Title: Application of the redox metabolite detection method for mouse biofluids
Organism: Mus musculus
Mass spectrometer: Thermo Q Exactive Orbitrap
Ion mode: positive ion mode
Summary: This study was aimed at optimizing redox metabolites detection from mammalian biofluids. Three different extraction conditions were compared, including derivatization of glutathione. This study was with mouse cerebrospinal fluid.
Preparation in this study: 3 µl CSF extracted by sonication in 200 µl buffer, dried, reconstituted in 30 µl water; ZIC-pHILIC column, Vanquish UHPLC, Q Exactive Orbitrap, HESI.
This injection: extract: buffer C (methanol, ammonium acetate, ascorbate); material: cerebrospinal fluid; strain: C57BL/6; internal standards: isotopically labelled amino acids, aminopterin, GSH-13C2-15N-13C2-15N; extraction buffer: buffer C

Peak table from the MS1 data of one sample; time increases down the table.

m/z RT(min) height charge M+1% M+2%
522.384 8.51 1.9e4 - - -
250.050 8.54 6.7e4 - - -
493.349 8.54 4.9e4 - - -
314.084 8.54 3.8e4 - - -
472.339 8.54 2.6e4 - - -
159.157 8.54 2.4e4 - - -
314.146 8.54 1.9e4 - - -
155.154 8.54 1.8e4 - - -
293.174 8.54 1.8e4 - - -
200.201 8.54 1.8e4 - - -
180.044 8.54 1.7e4 - - -
167.045 8.56 5.7e4 - - -
223.081 8.56 2.3e4 - - -
126.091 8.56 2.1e4 - - -
241.129 8.56 2.0e4 - - -
493.407 8.56 1.6e4 - - -
141.051 8.59 4.4e4 - - -
196.980 8.59 2.9e4 - - -
557.245 8.59 2.4e4 - - -
97.991 8.61 8.4e4 - - -
230.006 8.61 7.2e4 - - -
521.381 8.61 6.2e4 - - -
219.097 8.61 4.4e4 - - -
98.984 8.61 3.7e4 - - -
549.412 8.61 3.1e4 - - -
175.112 8.61 2.9e4 - - -
196.105 8.61 2.5e4 - - -
268.190 8.61 2.4e4 - - -
145.170 8.61 2.2e4 - - -
291.252 8.61 2.1e4 - - -
99.055 8.61 1.9e4 - - -
156.987 8.64 6.6e4 - - -
241.022 8.64 6.4e4 - - -
120.044 8.64 5.5e4 - - -
219.026 8.64 3.4e4 - - -
186.185 8.64 3.0e4 - - -
457.157 8.64 3.0e4 - - -
172.097 8.64 2.9e4 - - -
174.087 8.64 2.9e4 - - -
239.128 8.64 2.2e4 - - -
165.001 8.64 2.0e4 - - -
140.002 8.66 4.8e4 - - -
215.066 8.66 4.0e4 - - -
180.978 8.66 3.3e4 - - -
234.982 8.66 3.3e4 - - -
169.086 8.66 2.5e4 - - -
136.076 8.66 2.2e4 - - -
275.163 8.66 2.0e4 - - -
100.039 8.66 2.0e4 - - -
195.138 8.66 1.9e4 - - -
191.102 8.69 4.9e4 - - -
176.080 8.69 4.6e4 - - -
348.068 8.69 3.5e4 - - -
101.107 8.69 2.9e4 - - -
142.035 8.69 2.6e4 - - -
448.349 8.69 2.3e4 - - -
277.179 8.69 2.0e4 - - -
435.057 8.69 2.0e4 - - -
120.044 8.71 8.1e4 - - -
106.086 8.71 7.6e4 - - -
213.048 8.71 6.8e4 - - -
652.249 8.71 6.6e4 - - -
385.003 8.71 5.9e4 - - -
165.051 8.71 5.9e4 - - -
231.058 8.71 5.4e4 - - -
322.999 8.71 5.0e4 - - -
345.055 8.71 4.7e4 - - -
223.063 8.71 4.6e4 - - -
407.075 8.71 4.3e4 - - -
403.014 8.71 4.2e4 - - -
301.074 8.71 3.9e4 - - -
181.028 8.71 3.8e4 - - -
385.064 8.71 3.7e4 - - -
240.142 8.71 3.7e4 - - -
193.008 8.71 3.2e4 - - -
235.080 8.71 3.1e4 - - -
183.102 8.71 2.9e4 - - -
420.091 8.71 2.7e4 - - -
308.279 8.71 2.3e4 - - -
351.158 8.74 7.4e4 - - -
110.290 8.74 5.5e4 - - -
495.075 8.74 4.0e4 - - -
185.092 8.74 3.8e4 - - -
132.102 8.74 3.0e4 - - -
82.014 8.74 3.0e4 - - -
164.029 8.74 2.9e4 - - -
109.101 8.74 2.5e4 - - -
121.101 8.74 2.2e4 - - -
309.226 8.74 2.1e4 - - -
178.058 8.76 7.8e4 - - -
78.067 8.76 7.1e4 - - -
215.035 8.76 6.8e4 - - -
390.105 8.76 6.8e4 - - -
441.121 8.76 6.4e4 - - -
189.037 8.76 5.6e4 - - -
441.112 8.76 4.5e4 - - -
362.211 8.76 3.3e4 - - -
252.159 8.76 3.1e4 - - -
143.019 8.76 2.8e4 - - -
367.037 8.76 2.5e4 - - -
